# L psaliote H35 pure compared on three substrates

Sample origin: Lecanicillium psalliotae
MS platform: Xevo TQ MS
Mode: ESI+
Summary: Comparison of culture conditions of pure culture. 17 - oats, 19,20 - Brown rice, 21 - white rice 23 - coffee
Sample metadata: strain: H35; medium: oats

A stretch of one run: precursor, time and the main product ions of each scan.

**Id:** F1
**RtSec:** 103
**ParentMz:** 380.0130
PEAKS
> 188.8956(11%)
> 198.9659(11%)
> 217.8673(13%)
> 224.0277(16%)
> 240.9886(24%)
> 250.9470(11%)
> 253.0854(10%)
> 253.7925(9%)
> 256.7975(14%)
> 278.9989(14%)
> 284.0562(10%)
> 295.0403(11%)
> 311.0338(13%)
> 335.0459(23%)
> 335.0794(11%)
> 339.0277(100%)
> 339.0867(10%)
> 340.0266(16%)
> 341.2004(13%)
> 348.0930(54%)
> 354.0110(10%)
> 362.9450(11%)

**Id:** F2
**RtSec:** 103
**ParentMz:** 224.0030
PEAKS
> 97.9686(90%)
> 113.9662(22%)
> 137.9629(15%)
> 139.0211(12%)
> 139.9879(32%)
> 141.0674(9%)
> 141.9564(21%)
> 141.9646(25%)
> 142.9049(24%)
> 165.0499(12%)
> 166.9604(21%)
> 182.9834(19%)
> 183.0330(100%)
> 183.0595(16%)
> 183.1180(11%)
> 183.9330(50%)
> 185.0311(9%)
> 187.0188(17%)
> 201.0367(10%)
> 204.9416(11%)
> 204.9534(12%)
> 207.0353(11%)

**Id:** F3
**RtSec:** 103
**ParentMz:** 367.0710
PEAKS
> 153.9631(13%)
> 181.8772(11%)
> 211.0275(34%)
> 214.0658(19%)
> 229.0345(44%)
> 240.0078(11%)
> 240.9800(15%)
> 253.0387(14%)
> 288.8874(22%)
> 289.0772(18%)
> 291.0146(14%)
> 292.0273(14%)
> 305.0815(100%)
> 306.0775(13%)
> 321.1683(14%)
> 323.1013(18%)
> 327.0749(27%)
> 328.0788(15%)
> 348.0970(23%)
> 349.0883(88%)
> 350.0979(20%)
> 351.0851(35%)

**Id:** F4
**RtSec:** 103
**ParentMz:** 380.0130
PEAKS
> 161.9191(15%)
> 184.9963(15%)
> 196.9894(15%)
> 221.0758(18%)
> 236.8428(21%)
> 243.0759(20%)
> 266.1110(22%)
> 279.0125(18%)
> 288.2963(15%)
> 293.8935(19%)
> 294.9109(30%)
> 295.1972(26%)
> 311.0246(36%)
> 334.0559(31%)
> 339.0326(85%)
> 340.0320(24%)
> 340.0792(16%)
> 343.1288(26%)
> 344.1374(15%)
> 348.0940(100%)
> 354.1382(18%)
> 366.0892(24%)

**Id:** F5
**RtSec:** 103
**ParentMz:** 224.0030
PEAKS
> 97.9700(84%)
> 98.9756(17%)
> 113.0194(11%)
> 113.9639(10%)
> 124.9009(28%)
> 137.9655(20%)
> 139.0430(15%)
> 141.9569(59%)
> 141.9656(15%)
> 142.9082(13%)
> 165.0593(23%)
> 168.9522(14%)
> 183.0347(100%)
> 183.9245(9%)
> 183.9332(29%)
> 184.1310(11%)
> 184.1418(12%)
> 201.0448(15%)
> 204.9500(10%)
> 206.0040(11%)
> 207.0321(30%)
> 208.0002(15%)

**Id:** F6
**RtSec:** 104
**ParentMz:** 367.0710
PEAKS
> 183.0016(17%)
> 201.1651(14%)
> 211.0243(29%)
> 229.0398(16%)
> 267.0060(18%)
> 281.0747(25%)
> 300.8816(16%)
> 305.0837(100%)
> 306.0366(16%)
> 306.0737(17%)
> 306.9828(16%)
> 307.0767(16%)
> 309.0357(17%)
> 309.0760(31%)
> 320.9308(23%)
> 327.0868(25%)
> 334.0216(16%)
> 334.0425(15%)
> 348.0902(27%)
> 349.0911(87%)
> 351.0862(31%)
> 351.1012(17%)

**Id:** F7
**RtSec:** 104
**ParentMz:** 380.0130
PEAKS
> 179.9849(15%)
> 193.9804(10%)
> 229.0522(11%)
> 237.9302(13%)
> 243.0789(9%)
> 243.1122(13%)
> 251.0088(12%)
> 252.8236(10%)
> 279.0096(9%)
> 290.9714(8%)
> 294.9140(23%)
> 310.9594(9%)
> 311.0315(9%)
> 311.0523(8%)
> 314.9626(31%)
> 321.1015(8%)
> 339.0270(100%)
> 340.0303(22%)
> 348.0768(13%)
> 348.0919(41%)
> 363.1427(13%)
> 365.2076(17%)

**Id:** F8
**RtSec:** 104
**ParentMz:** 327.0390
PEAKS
> 172.8646(60%)
> 185.1736(25%)
> 187.2258(21%)
> 188.1135(19%)
> 195.9912(100%)
> 198.9240(21%)
> 200.8680(31%)
> 202.8713(42%)
> 211.0285(34%)
> 211.9813(20%)
> 215.0248(22%)
> 229.0321(19%)
> 239.9694(24%)
> 239.9825(86%)
> 243.9812(21%)
> 246.8582(79%)
> 251.0522(70%)
> 264.8900(19%)
> 271.1482(21%)
> 285.0482(20%)
> 312.2134(24%)
> 327.0358(28%)

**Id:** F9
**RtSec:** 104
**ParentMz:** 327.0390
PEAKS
> 98.9859(45%)
> 152.9746(27%)
> 172.8566(26%)
> 176.9749(24%)
> 180.8719(29%)
> 184.0138(22%)
> 190.8646(38%)
> 193.9678(22%)
> 195.9911(81%)
> 197.0643(34%)
> 202.8736(55%)
> 211.0305(80%)
> 215.0136(30%)
> 227.8730(38%)
> 233.0379(26%)
> 239.1185(32%)
> 239.9775(92%)
> 239.9899(47%)
> 243.9915(69%)
> 246.8633(100%)
> 271.1495(25%)
> 292.9661(22%)

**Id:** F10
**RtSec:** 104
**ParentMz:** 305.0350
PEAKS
> 84.9604(22%)
> 179.0163(49%)
> 188.9035(33%)
> 200.9286(42%)
> 201.8829(36%)
> 206.0054(22%)
> 217.8611(100%)
> 221.9981(33%)
> 225.0190(35%)
> 227.0362(25%)
> 240.9833(22%)
> 241.0132(22%)
> 254.8696(35%)
> 261.0092(30%)
> 262.9931(34%)
> 267.1116(31%)
> 268.0325(23%)
> 270.9976(25%)
> 272.8829(25%)
> 287.0268(69%)
> 289.0024(46%)
> 289.0206(35%)

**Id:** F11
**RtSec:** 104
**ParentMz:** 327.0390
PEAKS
> 98.9835(25%)
> 163.1577(29%)
> 168.9895(24%)
> 172.8642(50%)
> 190.8614(33%)
> 195.9943(54%)
> 196.9635(29%)
> 202.8711(48%)
> 211.0332(40%)
> 215.0192(47%)
> 239.9796(63%)
> 246.8599(100%)
> 252.9568(33%)
> 264.9762(27%)
> 268.9415(56%)
> 271.1474(51%)
> 281.0724(37%)
> 282.0898(27%)
> 285.1285(38%)
> 291.0621(24%)
> 310.1485(29%)
> 320.6591(28%)

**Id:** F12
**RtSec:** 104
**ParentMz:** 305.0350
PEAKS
> 147.9268(27%)
> 173.8732(42%)
> 179.0166(28%)
> 187.0175(32%)
> 188.9185(24%)
> 202.0493(18%)
> 217.8502(29%)
> 217.8618(20%)
> 221.9990(26%)
> 223.8666(40%)
> 225.0235(42%)
> 227.0409(23%)
> 229.0277(19%)
> 232.9296(20%)
> 235.8780(19%)
> 239.9398(31%)
> 249.9440(18%)
> 254.8675(38%)
> 261.0639(30%)
> 287.0640(24%)
> 289.0083(100%)
> 291.0603(23%)

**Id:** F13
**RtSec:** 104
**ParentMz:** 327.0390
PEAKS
> 93.0308(24%)
> 166.9548(22%)
> 167.0465(41%)
> 172.8602(47%)
> 188.8771(22%)
> 193.9761(63%)
> 195.9952(58%)
> 196.9956(27%)
> 202.8681(30%)
> 211.0301(100%)
> 229.0377(26%)
> 236.9809(25%)
> 237.0770(37%)
> 239.9709(26%)
> 239.9832(43%)
> 239.9965(27%)
> 243.9967(28%)
> 246.8698(52%)
> 251.0475(29%)
> 254.0591(22%)
> 281.0671(60%)
> 312.1692(30%)

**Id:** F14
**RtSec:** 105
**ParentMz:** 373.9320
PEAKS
> 197.0128(11%)
> 206.8989(34%)
> 211.0269(24%)
> 215.0115(10%)
> 255.9727(13%)
> 265.0773(22%)
> 286.3312(8%)
> 287.0678(10%)
> 288.0721(12%)
> 292.9597(11%)
> 294.1455(10%)
> 294.8388(18%)
> 301.0005(8%)
> 309.0645(100%)
> 311.0492(11%)
> 316.0595(21%)
> 327.0762(17%)
> 332.9474(19%)
> 337.1737(9%)
> 355.0678(38%)
> 355.0840(13%)
> 358.0211(9%)

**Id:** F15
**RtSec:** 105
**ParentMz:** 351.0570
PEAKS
> 138.1231(40%)
> 166.9273(19%)
> 180.8723(34%)
> 211.0315(24%)
> 215.0419(30%)
> 223.0037(20%)
> 233.0488(24%)
> 267.0396(100%)
> 269.9060(21%)
> 271.1473(19%)
> 274.9799(20%)
> 282.1500(36%)
> 282.1660(21%)
> 287.0559(26%)
> 289.0950(28%)
> 305.0845(41%)
> 307.0892(19%)
> 309.0642(66%)
> 312.1787(44%)
> 316.0666(51%)
> 317.0726(32%)
> 336.0698(49%)

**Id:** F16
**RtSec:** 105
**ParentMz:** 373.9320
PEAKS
> 131.0463(7%)
> 159.0241(7%)
> 197.0035(8%)
> 198.9816(9%)
> 206.9315(12%)
> 211.0308(7%)
> 215.0102(33%)
> 234.9663(8%)
> 283.0911(13%)
> 286.9339(11%)
> 287.0600(12%)
> 289.9556(7%)
> 309.0636(100%)
> 310.0672(7%)
> 313.9208(12%)
> 328.9645(8%)
> 332.9543(10%)
> 334.0393(10%)
> 337.0197(25%)
> 355.0603(7%)
> 355.0828(12%)
> 357.0725(10%)

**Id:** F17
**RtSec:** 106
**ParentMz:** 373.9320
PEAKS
> 153.0183(7%)
> 204.9519(6%)
> 215.0145(28%)
> 218.8707(8%)
> 238.0551(7%)
> 248.0301(8%)
> 260.8661(7%)
> 265.0754(35%)
> 266.9901(8%)
> 271.0132(10%)
> 280.0445(7%)
> 292.9617(12%)
> 303.1626(7%)
> 309.0662(100%)
> 310.0688(22%)
> 311.0912(19%)
> 311.1027(6%)
> 327.0673(6%)
> 334.0378(12%)
> 335.0394(8%)
> 337.1649(13%)
> 355.0692(48%)

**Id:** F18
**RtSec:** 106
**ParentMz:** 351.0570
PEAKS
> 188.9044(61%)
> 196.9947(25%)
> 211.0293(41%)
> 215.9654(37%)
> 229.9459(34%)
> 236.0071(28%)
> 262.0485(23%)
> 262.9895(25%)
> 266.1686(23%)
> 267.0402(100%)
> 271.1512(37%)
> 282.1570(25%)
> 285.9605(51%)
> 307.0722(24%)
> 309.0664(94%)
> 310.9489(39%)
> 314.0351(24%)
> 317.0680(43%)
> 317.2244(23%)
> 319.1050(29%)
> 335.9873(25%)
> 337.1376(42%)

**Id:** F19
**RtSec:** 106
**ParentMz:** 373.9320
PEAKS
> 177.0575(7%)
> 215.0053(6%)
> 215.0179(15%)
> 234.9117(6%)
> 247.0677(10%)
> 264.9174(19%)
> 265.0782(11%)
> 266.9933(12%)
> 268.0057(19%)
> 286.9403(7%)
> 292.9594(11%)
> 309.0659(100%)
> 316.0608(7%)
> 331.0881(9%)
> 332.9497(7%)
> 336.0145(8%)
> 337.1689(12%)
> 355.0628(16%)
> 355.0746(42%)
> 355.1920(5%)
> 356.0800(6%)
> 359.0747(8%)

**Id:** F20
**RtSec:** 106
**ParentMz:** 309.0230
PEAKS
> 89.8974(13%)
> 111.0068(10%)
> 129.9464(14%)
> 153.9306(12%)
> 156.8933(10%)
> 161.9317(18%)
> 167.1834(17%)
> 171.0381(12%)
> 182.8819(10%)
> 187.1395(15%)
> 205.0508(10%)
> 221.8982(11%)
> 230.9650(100%)
> 235.0292(11%)
> 247.0896(14%)
> 249.0399(11%)
> 267.0237(11%)
> 271.0521(16%)
> 291.0599(13%)
> 292.9820(15%)
> 293.2484(13%)
> 296.2207(11%)

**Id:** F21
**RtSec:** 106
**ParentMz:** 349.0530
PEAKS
> 191.0206(20%)
> 211.0308(14%)
> 218.8749(10%)
> 225.0102(12%)
> 251.0505(9%)
> 263.0469(7%)
> 265.0298(10%)
> 265.9879(8%)
> 267.0408(17%)
> 267.1838(10%)
> 284.9735(10%)
> 289.9547(11%)
> 293.0130(19%)
> 302.9901(26%)
> 304.1110(8%)
> 307.0746(13%)
> 307.1449(7%)
> 312.0430(8%)
> 313.0480(100%)
> 315.0863(11%)
> 331.0630(23%)
> 333.9647(10%)

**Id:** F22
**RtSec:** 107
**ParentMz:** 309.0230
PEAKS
> 82.0424(12%)
> 165.0454(14%)
> 182.9740(13%)
> 194.9852(13%)
> 202.9743(13%)
> 210.9649(14%)
> 223.0131(28%)
> 225.0359(21%)
> 225.0508(11%)
> 228.9694(11%)
> 228.9943(19%)
> 229.0596(12%)
> 230.9632(100%)
> 235.0656(12%)
> 254.8698(25%)
> 263.0606(11%)
> 269.0513(12%)
> 274.9826(30%)
> 290.0093(14%)
> 291.0581(18%)
> 292.9951(11%)
> 295.0731(17%)

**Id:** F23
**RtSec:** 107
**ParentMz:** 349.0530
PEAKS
> 187.0248(10%)
> 226.9686(12%)
> 240.9891(11%)
> 242.8352(14%)
> 244.9541(9%)
> 251.0558(14%)
> 261.9897(10%)
> 267.0390(28%)
> 292.0158(10%)
> 292.9200(10%)
> 302.0589(36%)
> 305.0824(17%)
> 307.0842(12%)
> 308.0509(12%)
> 313.0518(100%)
> 313.2017(16%)
> 314.0642(11%)
> 316.0323(9%)
> 321.0033(11%)
> 321.9608(11%)
> 332.1581(9%)
> 333.9550(16%)

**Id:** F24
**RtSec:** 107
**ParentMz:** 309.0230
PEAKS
> 164.8730(21%)
> 180.0077(12%)
> 193.0488(39%)
> 194.9846(18%)
> 195.9804(16%)
> 202.9659(24%)
> 204.9480(19%)
> 224.9818(14%)
> 225.0480(25%)
> 226.9706(12%)
> 230.9629(100%)
> 249.0714(21%)
> 252.9681(16%)
> 254.8667(12%)
> 271.0437(20%)
> 272.8804(30%)
> 274.9848(16%)
> 291.0589(21%)
> 291.0770(17%)
> 291.0971(18%)
> 293.0728(19%)
> 295.0970(25%)

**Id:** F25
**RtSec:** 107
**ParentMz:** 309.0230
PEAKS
> 147.9717(14%)
> 164.8715(11%)
> 177.0666(20%)
> 200.9564(16%)
> 203.9641(16%)
> 225.0244(15%)
> 230.9653(100%)
> 241.8795(11%)
> 247.0038(16%)
> 248.8943(12%)
> 253.0726(13%)
> 253.9956(12%)
> 254.8685(21%)
> 262.9894(14%)
> 265.0714(14%)
> 269.0461(11%)
> 271.0499(19%)
> 291.0179(13%)
> 292.9921(18%)
> 293.1078(14%)
> 294.0901(17%)
> 294.1467(14%)

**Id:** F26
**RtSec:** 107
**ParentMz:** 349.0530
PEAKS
> 99.0326(9%)
> 212.9519(6%)
> 228.0542(10%)
> 247.9629(6%)
> 260.9465(6%)
> 260.9779(23%)
> 267.0377(12%)
> 273.9200(6%)
> 277.8942(10%)
> 282.1645(17%)
> 291.0494(11%)
> 302.9709(7%)
> 302.9896(10%)
> 303.2032(17%)
> 303.9930(7%)
> 307.0457(18%)
> 310.9304(11%)
> 313.0497(100%)
> 315.0825(6%)
> 317.0706(8%)
> 333.0039(16%)
> 333.0680(12%)

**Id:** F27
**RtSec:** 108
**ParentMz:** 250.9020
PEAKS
> 104.0004(12%)
> 127.0326(10%)
> 153.0124(31%)
> 160.9654(8%)
> 160.9931(7%)
> 166.9211(10%)
> 167.0244(12%)
> 167.0409(11%)
> 169.0036(8%)
> 183.0298(11%)
> 197.0011(32%)
> 204.9459(7%)
> 209.9784(8%)
> 211.0167(8%)
> 211.0296(25%)
> 212.0243(7%)
> 215.0137(100%)
> 216.0156(13%)
> 233.0195(10%)
> 234.0032(7%)
> 242.1261(7%)
> 245.9364(8%)

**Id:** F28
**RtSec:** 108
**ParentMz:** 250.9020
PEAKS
> 112.9691(4%)
> 148.9120(6%)
> 153.0132(14%)
> 162.0513(4%)
> 167.0387(6%)
> 171.0227(10%)
> 173.0028(6%)
> 194.9840(5%)
> 195.0125(6%)
> 197.0019(8%)
> 204.9480(13%)
> 211.0286(31%)
> 211.0593(5%)
> 211.9880(4%)
> 213.0319(11%)
> 215.0135(100%)
> 216.0207(6%)
> 222.9606(6%)
> 229.0417(7%)
> 233.0214(4%)
> 233.0771(6%)
> 234.9755(6%)

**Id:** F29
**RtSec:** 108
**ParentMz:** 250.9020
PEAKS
> 113.9626(7%)
> 116.9556(7%)
> 153.0118(26%)
> 164.9654(9%)
> 167.0177(8%)
> 167.0433(6%)
> 167.9526(9%)
> 169.0072(20%)
> 170.9826(7%)
> 192.9857(7%)
> 195.9794(7%)
> 197.0035(21%)
> 204.9550(16%)
> 211.0256(24%)
> 212.0385(10%)
> 212.9674(7%)
> 213.0284(8%)
> 214.0352(6%)
> 215.0124(100%)
> 217.0213(6%)
> 222.9644(11%)
> 233.0218(9%)

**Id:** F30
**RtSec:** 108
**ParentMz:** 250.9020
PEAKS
> 153.0148(12%)
> 159.0299(6%)
> 160.9598(8%)
> 166.9219(6%)
> 166.9844(8%)
> 167.0352(40%)
> 169.0052(5%)
> 171.0233(14%)
> 190.9432(13%)
> 193.0062(11%)
> 193.9326(5%)
> 197.0038(17%)
> 204.9531(9%)
> 211.0302(30%)
> 211.0413(8%)
> 215.0129(100%)
> 216.0149(18%)
> 217.0172(9%)
> 222.1259(7%)
> 229.0339(5%)
> 232.9903(6%)
> 235.0079(7%)

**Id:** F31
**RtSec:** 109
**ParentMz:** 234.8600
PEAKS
> 55.8930(13%)
> 97.9762(14%)
> 104.0960(27%)
> 121.0115(18%)
> 138.9637(22%)
> 142.0812(14%)
> 146.9742(31%)
> 150.9668(27%)
> 152.9021(18%)
> 155.8702(15%)
> 171.0210(31%)
> 189.0455(22%)
> 190.0666(13%)
> 192.9742(15%)
> 193.0083(14%)
> 193.9251(13%)
> 194.9547(100%)
> 197.0026(36%)
> 198.0046(16%)
> 213.2008(25%)
> 218.0811(11%)
> 220.9088(12%)

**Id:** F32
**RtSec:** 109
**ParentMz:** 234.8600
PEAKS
> 146.9769(15%)
> 148.9841(33%)
> 150.9607(32%)
> 151.9701(11%)
> 152.9740(11%)
> 153.0121(27%)
> 164.9877(10%)
> 166.9598(11%)
> 171.0269(11%)
> 172.0716(12%)
> 175.9210(14%)
> 178.9580(10%)
> 179.1018(9%)
> 188.9982(17%)
> 192.9766(36%)
> 193.9325(26%)
> 194.9306(11%)
> 194.9544(100%)
> 195.9551(25%)
> 197.0056(11%)
> 197.0405(20%)
> 218.8050(11%)

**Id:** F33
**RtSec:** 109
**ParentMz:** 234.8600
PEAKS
> 132.9568(15%)
> 145.0664(14%)
> 148.9886(31%)
> 150.0243(24%)
> 150.9619(81%)
> 152.9570(14%)
> 153.0001(14%)
> 166.9587(19%)
> 174.9324(18%)
> 175.0184(15%)
> 176.9549(14%)
> 177.9606(29%)
> 184.9752(22%)
> 190.0502(16%)
> 192.9744(38%)
> 193.9310(16%)
> 193.9742(14%)
> 194.0703(18%)
> 194.1370(22%)
> 194.9528(100%)
> 196.9996(56%)
> 220.1341(14%)

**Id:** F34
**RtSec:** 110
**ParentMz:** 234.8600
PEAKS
> 112.9691(10%)
> 130.0458(6%)
> 134.8941(9%)
> 145.0243(7%)
> 146.9725(25%)
> 148.9813(7%)
> 150.9641(11%)
> 166.9587(9%)
> 175.9193(23%)
> 179.1096(10%)
> 182.9901(9%)
> 192.9767(17%)
> 193.9695(6%)
> 194.9561(100%)
> 195.0177(8%)
> 195.9601(9%)
> 195.9723(7%)
> 195.9929(9%)
> 196.9985(16%)
> 197.0208(28%)
> 197.0407(7%)
> 211.9394(13%)

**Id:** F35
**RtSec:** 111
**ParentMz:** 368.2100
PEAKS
> 129.9518(8%)
> 192.9381(14%)
> 226.0293(10%)
> 250.9611(14%)
> 252.9928(8%)
> 253.0048(9%)
> 257.9860(11%)
> 266.9937(19%)
> 271.1437(16%)
> 280.9852(18%)
> 281.8822(9%)
> 283.8966(8%)
> 289.8905(17%)
> 293.1520(8%)
> 306.9958(9%)
> 309.1399(8%)
> 313.9930(10%)
> 327.0768(40%)
> 330.8497(9%)
> 336.2205(10%)
> 350.0436(15%)
> 355.0645(100%)

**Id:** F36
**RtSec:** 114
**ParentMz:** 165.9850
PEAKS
> 51.0744(17%)
> 81.0682(14%)
> 83.9140(10%)
> 96.9624(24%)
> 98.9544(9%)
> 102.9978(10%)
> 106.0672(12%)
> 120.0436(12%)
> 124.0870(12%)
> 133.0127(12%)
> 148.0412(100%)
> 149.0893(12%)
> 149.9642(9%)
> 150.0572(37%)
> 152.0593(12%)

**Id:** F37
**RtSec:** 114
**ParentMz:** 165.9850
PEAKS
> 79.0575(9%)
> 83.9284(6%)
> 84.9472(7%)
> 87.0082(9%)
> 87.9977(12%)
> 94.0718(14%)
> 96.9600(54%)
> 110.0132(16%)
> 120.0426(9%)
> 124.0340(7%)
> 128.9485(26%)
> 130.0121(8%)
> 131.0022(12%)
> 142.0878(14%)
> 143.0360(7%)
> 147.1195(7%)
> 148.0397(75%)
> 149.0213(58%)
> 149.0473(24%)
> 150.0250(9%)
> 150.0563(100%)
> 151.0381(21%)

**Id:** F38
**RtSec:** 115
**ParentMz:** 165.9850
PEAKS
> 55.9377(12%)
> 70.9587(6%)
> 94.9576(6%)
> 96.9591(50%)
> 96.9674(39%)
> 99.0039(20%)
> 115.0503(9%)
> 124.0523(8%)
> 124.9566(21%)
> 125.0701(13%)
> 125.0827(11%)
> 125.9594(7%)
> 125.9763(10%)
> 128.9504(29%)
> 139.0950(6%)
> 140.0571(7%)
> 141.0776(6%)
> 142.0154(8%)
> 148.0422(53%)
> 149.0419(14%)
> 150.0529(100%)
> 151.0275(12%)

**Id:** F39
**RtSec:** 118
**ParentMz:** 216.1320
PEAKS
> 76.0788(32%)
> 116.1089(100%)
> 128.9783(12%)
> 130.0671(22%)
> 131.0047(17%)
> 133.9285(16%)
> 141.0034(16%)
> 142.9064(16%)
> 150.9637(18%)
> 153.0041(13%)
> 169.0156(13%)
> 171.0191(13%)
> 173.0789(18%)
> 174.9722(15%)
> 183.0309(38%)
> 183.9341(14%)
> 184.0168(26%)
> 199.0234(14%)
> 199.0938(28%)
> 200.0108(41%)
> 201.0473(40%)
> 201.0686(25%)

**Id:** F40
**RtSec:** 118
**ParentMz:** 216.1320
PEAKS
> 76.0754(17%)
> 84.0832(14%)
> 112.9894(8%)
> 116.1089(100%)
> 134.1031(7%)
> 136.9698(9%)
> 141.0061(32%)
> 156.9705(8%)
> 158.8979(13%)
> 174.9647(13%)
> 178.9579(11%)
> 181.9844(18%)
> 183.0631(9%)
> 183.9410(14%)
> 191.1443(6%)
> 198.0317(21%)
> 199.0042(19%)
> 199.0163(6%)
> 200.0184(8%)
> 201.0460(25%)
> 201.0752(11%)
> 202.0559(6%)

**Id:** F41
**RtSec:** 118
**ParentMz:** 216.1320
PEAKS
> 76.0771(41%)
> 113.0603(18%)
> 115.0312(40%)
> 116.1081(100%)
> 133.1076(16%)
> 133.9296(22%)
> 139.0240(50%)
> 141.0116(18%)
> 154.0063(23%)
> 155.0229(33%)
> 169.0458(22%)
> 170.9817(20%)
> 171.0231(21%)
> 176.0517(44%)
> 183.9317(17%)
> 184.0479(22%)
> 188.0069(16%)
> 197.0779(22%)
> 198.0255(25%)
> 199.0260(28%)
> 203.1097(18%)
> 216.1325(15%)

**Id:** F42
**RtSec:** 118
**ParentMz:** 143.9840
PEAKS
> 78.9984(5%)
> 88.9818(5%)
> 102.0142(30%)
> 113.0305(44%)
> 114.0346(11%)
> 115.0230(5%)
> 126.0372(100%)
> 127.0368(9%)
> 128.0406(7%)
> 130.0068(32%)

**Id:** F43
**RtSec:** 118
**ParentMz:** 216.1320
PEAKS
> 76.0744(26%)
> 116.1064(100%)
> 116.9538(12%)
> 117.1114(23%)
> 130.9837(27%)
> 133.9279(24%)
> 133.9363(23%)
> 136.9689(37%)
> 141.0105(16%)
> 154.0007(14%)
> 159.0254(17%)
> 159.0684(16%)
> 169.1221(20%)
> 173.0617(14%)
> 173.1338(17%)
> 175.0449(19%)
> 183.9370(22%)
> 197.0381(30%)
> 197.1363(32%)
> 199.0129(31%)
> 200.0300(18%)
> 201.0605(18%)

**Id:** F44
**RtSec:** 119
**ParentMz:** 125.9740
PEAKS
> 74.0751(49%)
> 84.9618(42%)
> 95.9461(77%)
> 99.0253(46%)
> 102.9357(43%)
> 108.0307(100%)

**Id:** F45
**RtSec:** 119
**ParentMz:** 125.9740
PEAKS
> 65.0413(15%)
> 72.9950(13%)
> 82.0657(11%)
> 85.0528(7%)
> 97.0060(9%)
> 99.0238(100%)
> 101.0211(14%)
> 102.0486(11%)
> 109.0337(7%)

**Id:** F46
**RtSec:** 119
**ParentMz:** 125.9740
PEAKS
> 65.0468(11%)
> 66.0474(32%)
> 79.0197(11%)
> 99.0257(100%)
> 111.1054(6%)

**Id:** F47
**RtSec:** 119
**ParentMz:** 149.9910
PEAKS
> 77.0392(28%)
> 93.0349(22%)
> 94.0324(12%)
> 94.0716(11%)
> 94.0784(5%)
> 95.0659(11%)
> 106.9914(9%)
> 108.0433(28%)
> 108.9274(13%)
> 121.0274(27%)
> 122.0245(9%)
> 122.0615(80%)
> 124.0278(22%)
> 125.0546(13%)
> 131.0133(10%)
> 135.0336(8%)
> 136.0164(11%)
> 136.0397(100%)

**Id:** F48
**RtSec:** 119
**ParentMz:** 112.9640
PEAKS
> 50.0475(33%)
> 74.1044(32%)
> 85.0127(100%)
> 86.0174(56%)

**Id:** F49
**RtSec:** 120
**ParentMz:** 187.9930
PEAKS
> 98.0020(21%)
> 105.9820(6%)
> 109.9494(8%)
> 116.9811(4%)
> 126.0382(100%)
> 127.0273(5%)
> 127.0417(9%)
> 139.9553(4%)
> 146.8666(10%)
> 161.1260(5%)
> 164.9927(4%)
> 170.0448(6%)
> 172.0168(10%)

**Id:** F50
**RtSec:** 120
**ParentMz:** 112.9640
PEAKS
> 72.0008(35%)
> 80.0495(100%)
> 86.0157(31%)
> 86.0222(64%)
> 98.0077(75%)

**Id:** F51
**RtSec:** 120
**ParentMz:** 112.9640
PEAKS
> 68.0465(26%)
> 72.0031(100%)
> 80.0533(77%)
> 85.0087(79%)

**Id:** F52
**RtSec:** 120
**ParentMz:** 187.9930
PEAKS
> 85.9857(6%)
> 93.0187(8%)
> 96.9190(9%)
> 99.0246(13%)
> 113.0303(17%)
> 113.9401(16%)
> 116.9817(9%)
> 126.0374(100%)
> 127.0402(27%)
> 130.9990(12%)
> 136.0393(7%)
> 139.9844(13%)
> 144.0422(8%)
> 149.0266(17%)
> 149.9664(10%)
> 150.0227(7%)
> 169.0484(8%)
> 170.0673(8%)
> 171.0247(13%)
> 172.0125(6%)
> 172.1318(5%)
> 174.0941(4%)

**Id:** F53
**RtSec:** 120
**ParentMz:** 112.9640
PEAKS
> 69.0576(16%)
> 70.9980(28%)
> 72.0046(18%)
> 78.0382(100%)
> 85.0120(59%)
> 85.0757(12%)
> 86.0204(17%)
> 98.0079(24%)

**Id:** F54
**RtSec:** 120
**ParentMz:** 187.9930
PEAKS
> 93.0739(7%)
> 108.9534(8%)
> 109.9490(9%)
> 113.9371(6%)
> 118.0097(6%)
> 126.0354(100%)
> 126.0438(37%)
> 127.0340(11%)
> 131.9787(7%)
> 140.1215(18%)
> 144.0390(10%)
> 144.0508(13%)
> 145.0109(10%)
> 148.0037(7%)
> 149.0280(6%)
> 149.0508(7%)
> 149.9643(8%)
> 150.9706(7%)
> 156.0294(9%)
> 171.0579(13%)
> 174.1497(8%)
> 175.0767(7%)

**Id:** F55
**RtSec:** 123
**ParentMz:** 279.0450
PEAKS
> 200.9789(6%)
> 201.0471(100%)
> 201.8891(5%)
> 202.0504(11%)

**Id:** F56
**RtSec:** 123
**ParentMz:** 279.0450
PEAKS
> 166.0769(5%)
> 201.0482(100%)
> 202.0455(9%)
> 239.9961(5%)

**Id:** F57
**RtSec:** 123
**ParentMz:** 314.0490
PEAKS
> 69.9615(14%)
> 72.9610(29%)
> 97.0289(47%)
> 114.1414(21%)
> 131.0846(16%)
> 135.9624(17%)
> 136.0613(100%)
> 148.0426(19%)
> 171.8337(25%)
> 183.0269(17%)
> 183.0611(17%)
> 192.0632(26%)
> 196.2056(18%)
> 199.8225(21%)
> 211.8625(15%)
> 230.8839(30%)
> 258.2659(19%)
> 261.7329(25%)
> 267.7284(20%)
> 273.1365(16%)
> 275.7089(34%)
> 305.6887(21%)

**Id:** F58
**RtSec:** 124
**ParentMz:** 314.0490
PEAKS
> 97.0305(20%)
> 136.0629(100%)
> 136.1616(5%)
> 137.0630(5%)
> 143.0148(4%)
> 178.0745(14%)
> 179.0378(5%)
> 188.9089(7%)
> 201.8933(4%)
> 212.0163(6%)
> 230.8675(7%)
> 234.9109(5%)
> 256.0534(4%)
> 256.8698(4%)
> 267.0875(5%)
> 277.0338(10%)
> 298.1842(7%)

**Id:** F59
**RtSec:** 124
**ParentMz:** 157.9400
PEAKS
> 60.9862(32%)
> 63.0006(33%)
> 72.9978(30%)
> 88.9885(24%)
> 102.0137(26%)
> 104.0291(53%)
> 105.0636(20%)
> 106.9890(100%)
> 106.9980(87%)
> 116.0283(33%)
> 116.9794(81%)
> 117.9779(33%)
> 119.0042(30%)
> 120.0650(37%)
> 124.0437(23%)
> 128.0768(24%)
> 130.0611(37%)
> 132.0779(96%)
> 133.0880(26%)
> 137.0242(55%)
> 142.0773(30%)
> 147.0663(24%)

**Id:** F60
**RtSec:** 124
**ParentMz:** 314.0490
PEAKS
> 97.0293(12%)
> 136.0624(100%)
> 137.0673(5%)
> 143.0223(12%)
> 164.0610(5%)
> 178.0755(4%)
> 181.0456(4%)
> 223.9203(5%)
> 250.0968(11%)
> 275.0445(15%)
> 280.0514(6%)
> 296.0764(8%)
> 297.0488(5%)
> 299.2313(5%)

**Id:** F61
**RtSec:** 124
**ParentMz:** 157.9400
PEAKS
> 60.9856(10%)
> 72.9865(24%)
> 78.9983(45%)
> 79.0251(16%)
> 97.0062(11%)
> 102.0200(12%)
> 114.0180(10%)
> 115.9395(10%)
> 116.0068(22%)
> 116.9715(17%)
> 118.0125(15%)
> 118.0636(31%)
> 120.0197(16%)
> 124.8986(18%)
> 127.9875(11%)
> 130.0674(100%)
> 132.0881(11%)
> 133.0559(22%)
> 133.0708(25%)
> 134.0356(13%)
> 144.0258(21%)
> 144.0598(24%)

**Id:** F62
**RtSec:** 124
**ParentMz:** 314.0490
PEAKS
> 97.0268(18%)
> 119.0816(7%)
> 136.0630(100%)
> 137.0632(20%)
> 143.0144(5%)
> 162.0790(4%)
> 172.8663(5%)
> 178.0723(6%)
> 179.0450(8%)
> 184.0093(7%)
> 184.9103(5%)
> 199.0254(5%)
> 199.0952(6%)
> 223.0128(4%)
> 232.9272(5%)
> 236.9193(5%)
> 270.0934(6%)
> 278.0701(7%)
> 286.0747(5%)
> 296.0795(10%)
> 297.0937(5%)

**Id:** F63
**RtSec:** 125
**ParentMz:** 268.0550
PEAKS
> 136.0629(100%)
> 137.0629(4%)
> 198.0359(13%)
> 226.0287(43%)
> 227.0309(4%)
